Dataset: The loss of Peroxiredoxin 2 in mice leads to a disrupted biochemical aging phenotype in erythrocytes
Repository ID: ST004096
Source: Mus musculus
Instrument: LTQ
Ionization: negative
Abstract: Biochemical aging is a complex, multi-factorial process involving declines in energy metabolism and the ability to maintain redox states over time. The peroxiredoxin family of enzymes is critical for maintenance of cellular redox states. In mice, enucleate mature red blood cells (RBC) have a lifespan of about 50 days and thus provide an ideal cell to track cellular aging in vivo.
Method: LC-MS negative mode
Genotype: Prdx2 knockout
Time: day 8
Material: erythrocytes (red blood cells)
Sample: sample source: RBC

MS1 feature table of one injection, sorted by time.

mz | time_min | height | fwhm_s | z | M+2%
140.3 | 4.08 | 2.2e3 | 3 | - | -
373.9 | 4.08 | 2.2e3 | 2 | - | -
246.5 | 4.08 | 2.0e3 | 2 | - | -
371.7 | 4.08 | 1.9e3 | 4 | - | -
556.6 | 4.08 | 1.6e3 | 4 | - | -
192.1 | 4.08 | 1.5e3 | 7 | - | -
260.1 | 4.08 | 1.2e3 | 5 | - | -
586.0 | 4.08 | 1.2e3 | 3 | - | -
419.5 | 4.08 | 1.1e3 | 3 | - | -
559.6 | 4.08 | 1.1e3 | 2 | - | -
607.9 | 4.08 | 1.1e3 | 3 | - | -
481.7 | 4.08 | 1.0e3 | 3 | - | -
503.8 | 4.08 | 1.0e3 | 6 | - | -
710.9 | 4.08 | 9.7e2 | 2 | - | -
439.5 | 4.08 | 2.4e3 | 6 | - | -
432.5 | 4.08 | 2.0e3 | 3 | - | -
392.6 | 4.08 | 1.6e3 | 33 | 1 | -
410.0 | 4.08 | 1.3e3 | 3 | - | -
300.3 | 4.08 | 1.2e3 | 5 | - | -
459.9 | 4.08 | 1.2e3 | 3 | - | -
100.1 | 4.08 | 1.2e3 | 4 | - | -
415.9 | 4.08 | 1.2e3 | 4 | - | -
479.8 | 4.08 | 1.1e3 | 6 | - | -
425.3 | 4.08 | 1.1e3 | 3 | - | -
612.8 | 4.08 | 9.9e2 | 1 | - | -
356.5 | 4.09 | 3.3e3 | 4 | - | -
268.2 | 4.09 | 1.7e3 | 2 | - | -
237.1 | 4.09 | 1.5e3 | 6 | - | -
654.5 | 4.09 | 1.2e3 | 3 | - | -
462.4 | 4.09 | 1.2e3 | 6 | - | -
505.8 | 4.09 | 1.2e3 | 3 | - | -
340.3 | 4.09 | 1.0e3 | 2 | - | -
604.1 | 4.10 | 4.0e3 | 4 | - | -
286.7 | 4.10 | 2.6e3 | 12 | - | -
429.5 | 4.10 | 2.1e3 | 3 | 1 | -
468.7 | 4.10 | 1.3e3 | 2 | - | -
309.5 | 4.10 | 1.3e3 | 5 | - | -
396.8 | 4.10 | 1.1e3 | 7 | - | -
399.8 | 4.10 | 9.9e2 | 2 | - | -
170.2 | 4.10 | 2.3e3 | 4 | - | -
532.8 | 4.10 | 2.0e3 | 2 | 1 | -
335.7 | 4.10 | 1.4e3 | 2 | - | -
373.4 | 4.10 | 9.4e2 | 4 | - | -
306.1 | 4.10 | 9.4e2 | 6 | - | -
587.8 | 4.11 | 8.4e3 | 2 | 1 | -
664.2 | 4.11 | 3.3e3 | 2 | 1 | -
246.1 | 4.11 | 2.3e3 | 3 | - | -
386.6 | 4.11 | 1.4e3 | 5 | - | -
590.1 | 4.11 | 1.3e3 | 4 | - | -
591.6 | 4.11 | 1.3e3 | 3 | - | -
274.2 | 4.11 | 1.1e3 | 3 | - | -
461.8 | 4.12 | 1.5e3 | 4 | - | -
378.5 | 4.12 | 1.5e3 | 4 | - | -
673.3 | 4.12 | 1.3e3 | 3 | - | -
499.3 | 4.12 | 1.1e3 | 2 | - | -
568.9 | 4.12 | 1.1e3 | 4 | - | -
472.6 | 4.12 | 9.4e2 | 3 | - | -
301.6 | 4.13 | 2.6e3 | 4 | - | -
626.2 | 4.13 | 1.0e3 | 5 | - | -
247.0 | 4.14 | 1.4e3 | 4 | - | -
448.7 | 4.14 | 1.4e3 | 4 | - | -
486.6 | 4.14 | 1.3e3 | 4 | - | -
324.8 | 4.14 | 1.3e3 | 3 | - | -
281.2 | 4.14 | 1.2e4 | 2 | - | -
316.6 | 4.14 | 3.0e3 | 4 | - | -
342.5 | 4.14 | 1.7e3 | 4 | - | -
252.4 | 4.14 | 1.6e3 | 5 | - | -
304.3 | 4.14 | 1.2e3 | 3 | - | -
366.4 | 4.14 | 1.0e3 | 4 | - | -
263.2 | 4.14 | 9.9e2 | 4 | - | -
394.7 | 4.14 | 9.5e2 | 6 | - | -
343.7 | 4.15 | 1.4e3 | 4 | - | -
612.9 | 4.15 | 1.2e3 | 4 | - | -
352.9 | 4.15 | 1.2e3 | 7 | - | -
568.0 | 4.15 | 1.1e3 | 4 | - | -
470.2 | 4.15 | 9.4e2 | 4 | - | -
293.2 | 4.16 | 1.8e3 | 5 | - | -
436.6 | 4.16 | 1.5e3 | 6 | - | -
474.7 | 4.16 | 1.2e3 | 8 | - | -
525.0 | 4.16 | 1.1e3 | 5 | - | -
162.1 | 4.17 | 4.2e3 | 3 | - | -
228.2 | 4.17 | 3.5e3 | 10 | - | -
296.5 | 4.17 | 1.7e3 | 2 | - | -
343.2 | 4.17 | 1.5e3 | 10 | - | -
298.6 | 4.17 | 1.4e3 | 4 | - | -
329.0 | 4.17 | 1.4e3 | 3 | - | -
326.7 | 4.17 | 1.4e3 | 12 | - | -
398.7 | 4.17 | 1.0e3 | 7 | - | -
292.2 | 4.17 | 9.4e2 | 3 | - | -
417.9 | 4.17 | 2.8e3 | 9 | - | -
524.5 | 4.17 | 1.5e3 | 3 | - | -
469.6 | 4.17 | 1.3e3 | 2 | - | -
433.6 | 4.17 | 1.1e3 | 3 | - | -
478.9 | 4.17 | 1.1e3 | 3 | - | -
415.2 | 4.17 | 1.0e3 | 9 | - | -
246.4 | 4.18 | 1.8e3 | 6 | - | -
378.0 | 4.18 | 1.6e3 | 3 | - | -
429.1 | 4.18 | 1.3e3 | 3 | - | -
451.4 | 4.18 | 1.2e3 | 2 | - | -
251.6 | 4.18 | 1.0e3 | 4 | - | -
272.3 | 4.18 | 9.9e2 | 9 | - | -
397.3 | 4.18 | 9.9e2 | 3 | - | -
554.1 | 4.18 | 9.8e2 | 3 | - | -
449.3 | 4.19 | 1.5e3 | 3 | - | -
413.8 | 4.19 | 1.1e3 | 4 | - | -
258.7 | 4.19 | 1.0e3 | 4 | - | -
408.6 | 4.20 | 1.4e3 | 3 | - | -
586.2 | 4.20 | 1.1e3 | 5 | - | -
602.1 | 4.20 | 9.7e2 | 7 | - | -
518.6 | 4.20 | 9.6e2 | 4 | - | -
313.2 | 4.20 | 5.1e3 | 4 | - | -
272.7 | 4.20 | 2.5e3 | 6 | - | -
407.7 | 4.20 | 1.8e3 | 8 | - | -
484.6 | 4.20 | 1.6e3 | 12 | - | -
556.4 | 4.20 | 1.1e3 | 4 | 1 | -
387.0 | 4.20 | 1.0e3 | 8 | - | -
357.8 | 4.20 | 9.5e2 | 5 | - | -
403.2 | 4.21 | 1.3e3 | 10 | - | -
503.3 | 4.21 | 1.2e3 | 6 | - | -
521.3 | 4.21 | 1.0e3 | 7 | - | -
673.2 | 4.21 | 1.0e3 | 3 | - | -
547.8 | 4.21 | 9.6e2 | 2 | - | -
308.4 | 4.22 | 1.2e3 | 4 | - | -
430.0 | 4.22 | 1.0e3 | 4 | - | -
252.1 | 4.23 | 2.0e3 | 5 | - | -
478.6 | 4.23 | 1.5e3 | 1 | - | -
374.7 | 4.23 | 1.3e3 | 5 | - | -
335.5 | 4.23 | 1.0e3 | 7 | - | -
412.3 | 4.23 | 9.7e2 | 13 | - | -
352.5 | 4.23 | 9.4e2 | 4 | - | -
365.4 | 4.23 | 1.6e3 | 4 | - | -
384.7 | 4.23 | 1.5e3 | 11 | - | -
475.8 | 4.23 | 1.3e3 | 8 | - | -
545.4 | 4.23 | 1.1e3 | 4 | - | -
434.8 | 4.23 | 1.0e3 | 5 | - | -
460.8 | 4.23 | 1.0e3 | 5 | - | -
474.6 | 4.23 | 1.0e3 | 3 | - | -
502.2 | 4.24 | 4.2e3 | 5 | - | -
328.5 | 4.24 | 2.2e3 | 14 | - | -
434.3 | 4.24 | 1.6e3 | 6 | - | -
394.9 | 4.24 | 1.1e3 | 5 | - | -
575.5 | 4.24 | 1.1e3 | 5 | - | -
566.6 | 4.24 | 1.0e3 | 2 | - | -
454.1 | 4.25 | 1.6e3 | 4 | - | -
373.7 | 4.25 | 1.5e3 | 2 | - | -
480.9 | 4.25 | 1.3e3 | 4 | - | -
367.5 | 4.25 | 1.3e3 | 12 | - | -
416.0 | 4.25 | 1.1e3 | 4 | - | -
316.5 | 4.26 | 2.6e3 | 7 | - | -
354.7 | 4.26 | 1.2e3 | 8 | - | -
479.7 | 4.26 | 1.1e3 | 7 | - | -
562.6 | 4.26 | 1.0e3 | 4 | - | -
310.5 | 4.26 | 1.0e3 | 10 | - | -
286.3 | 4.26 | 9.6e2 | 2 | - | -
459.9 | 4.26 | 9.5e2 | 3 | - | -
391.6 | 4.26 | 9.4e2 | 4 | - | -
253.1 | 4.27 | 1.0e4 | 2 | - | -
365.3 | 4.27 | 1.7e3 | 4 | - | -
413.1 | 4.27 | 1.6e3 | 4 | - | -
362.9 | 4.27 | 1.1e3 | 11 | - | -
416.6 | 4.27 | 1.1e3 | 4 | - | -
309.2 | 4.27 | 1.1e3 | 16 | - | -
242.4 | 4.28 | 3.4e3 | 5 | - | -
267.1 | 4.28 | 2.6e3 | 2 | - | -
395.7 | 4.28 | 1.5e3 | 10 | - | -
378.4 | 4.28 | 1.4e3 | 3 | - | -
427.1 | 4.28 | 1.2e3 | 3 | - | -
501.6 | 4.28 | 1.1e3 | 4 | - | -
523.8 | 4.28 | 1.1e3 | 3 | - | -
390.5 | 4.28 | 9.6e2 | 4 | - | -
197.1 | 4.29 | 3.8e3 | 3 | - | -
250.2 | 4.29 | 2.4e3 | 6 | - | -
429.6 | 4.29 | 1.4e3 | 3 | - | -
544.1 | 4.29 | 1.3e3 | 4 | - | -
363.4 | 4.29 | 1.3e3 | 8 | - | -
280.3 | 4.29 | 1.2e3 | 4 | - | -
447.7 | 4.29 | 1.2e3 | 7 | - | -
433.3 | 4.29 | 1.1e3 | 4 | - | -
456.7 | 4.29 | 1.1e3 | 9 | - | -
458.4 | 4.29 | 1.1e3 | 3 | - | -
420.4 | 4.29 | 1.1e3 | 3 | - | -
376.7 | 4.29 | 1.1e3 | 4 | - | -
466.5 | 4.29 | 1.0e3 | 3 | - | -
499.2 | 4.29 | 1.0e3 | 9 | - | -
379.9 | 4.29 | 9.9e2 | 3 | - | -
387.4 | 4.30 | 2.2e3 | 2 | - | -
405.4 | 4.30 | 1.5e3 | 3 | - | -
432.3 | 4.30 | 1.4e3 | 2 | - | -
441.5 | 4.30 | 1.2e3 | 5 | - | -
442.7 | 4.30 | 1.2e3 | 7 | - | -
418.4 | 4.31 | 3.9e3 | 16 | - | -
314.7 | 4.31 | 1.5e3 | 9 | - | -
266.4 | 4.31 | 1.4e3 | 15 | - | -
635.8 | 4.31 | 1.2e3 | 2 | - | -
436.6 | 4.31 | 1.1e3 | 5 | - | -
127.1 | 4.32 | 4.3e3 | 8 | - | -
237.1 | 4.32 | 1.9e3 | 7 | - | -
352.7 | 4.32 | 1.2e3 | 2 | - | -
455.4 | 4.32 | 1.1e3 | 5 | - | -
258.3 | 4.32 | 1.0e3 | 3 | - | -
350.8 | 4.32 | 9.9e2 | 12 | - | -
389.0 | 4.32 | 9.5e2 | 3 | - | -
344.7 | 4.33 | 1.8e3 | 9 | - | -
407.7 | 4.33 | 1.4e3 | 3 | - | -
298.6 | 4.33 | 1.2e3 | 2 | - | -
216.4 | 4.33 | 1.2e3 | 6 | - | -
378.9 | 4.33 | 1.2e3 | 6 | - | -
460.7 | 4.33 | 1.2e3 | 5 | - | -
341.3 | 4.33 | 1.1e3 | 7 | - | -
353.2 | 4.33 | 1.5e3 | 4 | - | -
432.7 | 4.33 | 1.1e3 | 4 | - | -
308.7 | 4.33 | 1.1e3 | 3 | - | -
648.4 | 4.33 | 1.0e3 | 3 | - | -
426.7 | 4.33 | 9.7e2 | 3 | - | -
312.5 | 4.34 | 4.2e3 | 30 | - | -
416.2 | 4.34 | 4.0e3 | 3 | - | -
393.5 | 4.34 | 1.2e3 | 5 | - | -
437.5 | 4.34 | 1.2e3 | 5 | - | -
546.9 | 4.34 | 1.1e3 | 3 | - | -
460.3 | 4.34 | 1.1e3 | 6 | - | -
429.8 | 4.34 | 1.1e3 | 2 | - | -
493.7 | 4.34 | 1.1e3 | 3 | - | -
338.9 | 4.34 | 1.0e3 | 7 | - | -
261.2 | 4.35 | 3.5e3 | 4 | - | -
324.7 | 4.35 | 1.2e3 | 3 | - | -
434.4 | 4.35 | 1.2e3 | 6 | - | -
372.0 | 4.35 | 1.1e3 | 6 | - | -
559.6 | 4.35 | 1.0e3 | 3 | - | -
286.9 | 4.36 | 2.5e3 | 11 | - | -
417.5 | 4.36 | 2.1e3 | 5 | - | -
332.5 | 4.36 | 1.3e3 | 6 | - | -
387.8 | 4.36 | 1.2e3 | 6 | - | -
424.3 | 4.36 | 1.2e3 | 5 | - | -
268.4 | 4.36 | 1.4e3 | 5 | - | -
574.4 | 4.36 | 1.2e3 | 2 | - | -
523.4 | 4.36 | 1.0e3 | 2 | - | -
520.8 | 4.36 | 9.7e2 | 3 | - | -
270.6 | 4.37 | 3.3e3 | 3 | - | -
944.3 | 4.37 | 2.5e3 | 3 | - | -
248.1 | 4.37 | 2.4e3 | 2 | - | -
439.8 | 4.37 | 1.5e3 | 3 | - | -
296.5 | 4.37 | 1.1e3 | 5 | - | -
431.7 | 4.37 | 9.9e2 | 4 | - | -
463.0 | 4.37 | 9.7e2 | 3 | - | -
289.1 | 4.37 | 9.7e2 | 4 | - | -
265.8 | 4.37 | 9.4e2 | 3 | - | -
274.9 | 4.38 | 2.1e3 | 3 | - | -
100.3 | 4.38 | 1.9e3 | 16 | - | -
534.3 | 4.39 | 2.7e3 | 2 | 1 | -
396.4 | 4.39 | 2.5e3 | 3 | 1 | -
226.2 | 4.39 | 1.6e3 | 11 | - | -
326.6 | 4.39 | 1.5e3 | 7 | - | -
586.0 | 4.39 | 1.4e3 | 3 | - | -
604.0 | 4.39 | 1.4e3 | 4 | - | -
356.1 | 4.39 | 1.3e3 | 5 | - | -
338.5 | 4.39 | 1.1e3 | 7 | - | -
379.8 | 4.39 | 1.0e3 | 2 | - | -
399.3 | 4.39 | 2.4e3 | 3 | - | -
394.6 | 4.39 | 1.3e3 | 11 | - | -
612.8 | 4.39 | 1.3e3 | 3 | - | -
348.3 | 4.39 | 1.3e3 | 5 | - | -
363.1 | 4.39 | 1.2e3 | 12 | - | -
280.3 | 4.39 | 1.2e3 | 5 | - | -
441.2 | 4.39 | 1.1e3 | 4 | - | -
398.7 | 4.40 | 1.6e3 | 3 | - | -
623.2 | 4.40 | 1.5e3 | 2 | - | -
500.9 | 4.40 | 1.3e3 | 1 | - | -
451.8 | 4.40 | 1.3e3 | 11 | - | -
298.3 | 4.40 | 1.1e3 | 5 | - | -
449.7 | 4.40 | 9.7e2 | 6 | - | -
440.5 | 4.41 | 4.5e3 | 21 | - | -
374.7 | 4.41 | 4.2e3 | 2 | - | -
559.1 | 4.41 | 1.6e3 | 4 | - | -
687.0 | 4.41 | 1.4e3 | 2 | - | -
433.9 | 4.41 | 1.4e3 | 4 | - | -
428.8 | 4.41 | 1.3e3 | 4 | - | -
458.5 | 4.41 | 1.3e3 | 5 | - | -
310.2 | 4.41 | 1.2e3 | 4 | - | -
354.3 | 4.41 | 1.2e3 | 4 | - | -
313.0 | 4.42 | 5.2e3 | 6 | - | -
523.0 | 4.42 | 1.5e3 | 2 | - | -
242.1 | 4.42 | 1.3e3 | 4 | - | -
405.1 | 4.42 | 9.6e2 | 6 | - | -
361.0 | 4.42 | 9.5e2 | 3 | - | -
206.2 | 4.43 | 5.4e3 | 3 | - | -
524.5 | 4.43 | 2.1e3 | 2 | - | -
373.0 | 4.43 | 1.7e3 | 5 | - | -
484.4 | 4.43 | 1.7e3 | 3 | - | -
545.5 | 4.43 | 1.0e3 | 10 | - | -
389.7 | 4.43 | 1.0e3 | 4 | - | -
343.4 | 4.43 | 9.9e2 | 8 | - | -
533.9 | 4.43 | 9.7e2 | 3 | - | -
339.5 | 4.43 | 9.3e2 | 10 | - | -
228.2 | 4.43 | 3.2e3 | 2 | - | -
501.8 | 4.43 | 1.9e3 | 8 | - | -
302.2 | 4.43 | 1.1e3 | 4 | - | -
606.5 | 4.43 | 1.0e3 | 2 | - | -
420.7 | 4.43 | 9.7e2 | 4 | - | -
224.2 | 4.44 | 1.2e3 | 5 | - | -
457.6 | 4.44 | 1.1e3 | 4 | - | -
365.9 | 4.44 | 1.1e3 | 6 | - | -
242.5 | 4.45 | 3.3e3 | 3 | - | -
484.9 | 4.45 | 1.4e3 | 6 | - | -
537.6 | 4.45 | 1.3e3 | 2 | - | -
376.3 | 4.45 | 1.2e3 | 2 | - | -
455.6 | 4.45 | 1.2e3 | 3 | - | -
346.0 | 4.45 | 1.2e3 | 3 | - | -
568.1 | 4.45 | 1.1e3 | 3 | - | -
257.2 | 4.46 | 4.5e3 | 3 | - | -
347.9 | 4.46 | 4.4e3 | 3 | 1 | -
456.6 | 4.46 | 2.0e3 | 2 | - | -
348.7 | 4.46 | 1.6e3 | 3 | - | -
536.0 | 4.46 | 1.0e3 | 2 | - | -
531.9 | 4.46 | 9.7e2 | 3 | - | -
416.8 | 4.46 | 2.1e3 | 10 | - | -
467.7 | 4.46 | 1.3e3 | 3 | - | -
476.6 | 4.46 | 1.3e3 | 13 | - | -
361.9 | 4.46 | 1.2e3 | 3 | - | -
434.5 | 4.46 | 1.2e3 | 3 | - | -
395.6 | 4.46 | 1.1e3 | 4 | - | -
322.7 | 4.46 | 1.1e3 | 7 | - | -
335.7 | 4.46 | 1.0e3 | 14 | - | -
340.5 | 4.46 | 1.0e3 | 3 | - | -
239.1 | 4.47 | 5.7e3 | 2 | - | -
262.2 | 4.47 | 1.9e3 | 2 | - | -
313.3 | 4.47 | 1.8e3 | 3 | - | -
444.5 | 4.47 | 1.3e3 | 3 | - | -
387.6 | 4.47 | 1.3e3 | 5 | - | -
528.2 | 4.47 | 1.3e3 | 9 | - | -
463.6 | 4.47 | 1.1e3 | 3 | - | -
466.9 | 4.47 | 1.1e3 | 4 | - | -
562.3 | 4.47 | 1.1e3 | 4 | - | -
522.8 | 4.47 | 1.0e3 | 6 | - | -
321.5 | 4.47 | 1.0e3 | 10 | - | -
486.5 | 4.47 | 9.7e2 | 2 | - | -
285.3 | 4.48 | 2.8e3 | 5 | - | -
474.6 | 4.48 | 1.7e3 | 6 | - | -
308.9 | 4.48 | 1.6e3 | 5 | - | -
404.6 | 4.48 | 1.3e3 | 5 | - | -
700.8 | 4.48 | 1.1e3 | 2 | - | -
411.3 | 4.48 | 9.8e2 | 5 | - | -
302.6 | 4.48 | 9.5e2 | 3 | - | -
327.4 | 4.49 | 1.5e3 | 5 | - | -
376.7 | 4.49 | 1.4e3 | 3 | - | -
367.7 | 4.49 | 1.4e3 | 13 | - | -
454.6 | 4.49 | 1.4e3 | 8 | - | -
326.2 | 4.49 | 1.3e3 | 5 | - | -
236.3 | 4.49 | 1.4e3 | 2 | - | -
532.7 | 4.49 | 1.2e3 | 2 | - | -
367.4 | 4.49 | 9.8e2 | 4 | - | -
370.6 | 4.50 | 2.0e3 | 5 | - | -
385.6 | 4.50 | 1.3e3 | 10 | - | -
434.2 | 4.50 | 1.3e3 | 5 | 1 | -
637.9 | 4.50 | 9.4e2 | 2 | - | -
606.0 | 4.50 | 9.3e2 | 3 | - | -
280.7 | 4.51 | 2.4e3 | 5 | - | -
357.3 | 4.51 | 1.9e3 | 4 | - | -
542.5 | 4.51 | 1.7e3 | 4 | - | -
398.9 | 4.51 | 1.7e3 | 5 | - | -
361.4 | 4.51 | 1.1e3 | 2 | - | -
479.1 | 4.51 | 9.4e2 | 3 | - | -
426.8 | 4.52 | 1.2e3 | 6 | - | -
308.3 | 4.52 | 1.1e3 | 4 | - | -
410.4 | 4.52 | 1.1e3 | 2 | - | -
359.3 | 4.52 | 1.1e3 | 5 | - | -
353.3 | 4.52 | 1.0e3 | 3 | - | -
412.8 | 4.52 | 9.7e2 | 12 | - | -
312.5 | 4.52 | 4.5e3 | 9 | - | -
267.1 | 4.52 | 1.7e3 | 15 | - | -
484.8 | 4.52 | 1.5e3 | 3 | - | -
586.3 | 4.52 | 1.5e3 | 2 | - | -
438.6 | 4.52 | 1.4e3 | 3 | - | -
300.3 | 4.52 | 1.1e3 | 6 | - | -
304.3 | 4.52 | 9.8e2 | 5 | - | -
540.2 | 4.52 | 9.7e2 | 9 | - | -
377.3 | 4.53 | 1.1e3 | 3 | - | -
355.2 | 4.53 | 9.9e2 | 6 | - | -
379.3 | 4.53 | 9.8e2 | 4 | - | -
457.2 | 4.54 | 7.0e3 | 2 | 1 | 14
329.4 | 4.54 | 2.5e3 | 3 | - | -
365.4 | 4.54 | 1.9e3 | 7 | - | -
210.1 | 4.54 | 1.6e3 | 8 | - | -
247.1 | 4.54 | 1.6e3 | 5 | - | -
441.4 | 4.54 | 1.3e3 | 4 | - | -
402.1 | 4.54 | 1.0e3 | 6 | - | -
265.1 | 4.55 | 2.0e3 | 7 | - | -
343.1 | 4.55 | 1.9e3 | 3 | - | -
395.9 | 4.55 | 1.7e3 | 2 | - | -
314.3 | 4.55 | 1.7e3 | 10 | - | -
429.4 | 4.55 | 1.4e3 | 3 | - | -
366.3 | 4.55 | 1.1e3 | 4 | - | -
446.8 | 4.55 | 1.1e3 | 15 | - | -
652.7 | 4.55 | 9.8e2 | 5 | - | -
549.1 | 4.55 | 9.5e2 | 5 | - | -
529.3 | 4.55 | 9.4e2 | 7 | - | -
578.0 | 4.55 | 2.7e3 | 7 | - | -
242.4 | 4.55 | 2.4e3 | 4 | - | -
407.8 | 4.55 | 2.1e3 | 7 | - | -
502.6 | 4.55 | 2.0e3 | 6 | - | -
464.5 | 4.55 | 1.1e3 | 6 | - | -
